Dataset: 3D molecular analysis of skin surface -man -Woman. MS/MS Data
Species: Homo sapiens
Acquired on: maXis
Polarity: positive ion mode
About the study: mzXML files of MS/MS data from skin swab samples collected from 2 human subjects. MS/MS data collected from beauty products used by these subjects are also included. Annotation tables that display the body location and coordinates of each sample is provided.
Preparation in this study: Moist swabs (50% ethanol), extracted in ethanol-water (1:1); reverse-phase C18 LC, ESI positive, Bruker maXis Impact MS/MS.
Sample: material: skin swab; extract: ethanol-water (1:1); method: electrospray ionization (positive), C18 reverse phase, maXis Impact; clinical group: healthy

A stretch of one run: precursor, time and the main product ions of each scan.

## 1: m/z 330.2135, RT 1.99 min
strong (>30%): 106.043 114.987 165.041 195.100 197.135 211.234 250.155 255.264 258.156 295.082 312.208 313.182 313.274 314.189

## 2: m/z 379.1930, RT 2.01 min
strong (>30%): 379.192
medium (5-30%): 100.988 106.959 181.056 199.090 204.082 232.078 250.032 256.247 273.264 323.107 337.164 343.117 377.280

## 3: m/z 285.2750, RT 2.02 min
strong (>30%): 223.092 224.102 283.151
medium (5-30%): 132.105 139.021 174.875 177.159 201.184 215.128 229.116 229.212 247.245 251.138 258.079

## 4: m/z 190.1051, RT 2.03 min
strong (>30%): 144.100 145.066
medium (5-30%): 117.084 143.841 144.925 144.965 145.104 148.960 161.029 167.974 173.971 190.104

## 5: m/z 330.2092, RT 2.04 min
strong (>30%): 133.085 145.086 154.073 207.113 244.030 251.157 285.044 290.119 313.181 314.187
medium (5-30%): 103.040 253.128 273.004 286.292

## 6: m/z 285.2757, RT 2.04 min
strong (>30%): 139.089 223.095 245.001 283.156 285.276
medium (5-30%): 115.113 124.967 131.000 174.061 195.100 222.122 224.092 245.051 271.097

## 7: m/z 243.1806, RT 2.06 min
strong (>30%): 95.044 197.076 197.993 200.015 200.964 201.026 205.127 212.982 223.057 227.117 228.099 241.135 241.219 243.182

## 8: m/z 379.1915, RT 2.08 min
strong (>30%): 190.104 379.197
medium (5-30%): 118.081 124.867 181.082 250.084 295.191 319.141 321.103 325.092 354.074 355.195 359.178 363.308

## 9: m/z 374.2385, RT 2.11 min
strong (>30%): 99.957 137.059 188.052 225.125 239.146 300.195 357.027 357.212 358.220
medium (5-30%): 154.899 187.098 235.071 282.055 291.141

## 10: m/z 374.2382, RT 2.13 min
strong (>30%): 97.030 111.073 119.067 144.078 151.098 217.091 237.088 285.965 295.194 313.109 316.799 323.107 357.210 358.213

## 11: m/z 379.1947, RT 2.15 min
strong (>30%): 379.194
medium (5-30%): 123.041 181.021 194.992 209.045 222.119 227.126 250.084 254.939 301.085 306.109 318.223 360.079 363.300

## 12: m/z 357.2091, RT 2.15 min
strong (>30%): 101.058 113.077 133.088 134.088 177.119 183.107 196.035 233.137 234.074 236.020 259.061 321.207 351.375 357.212
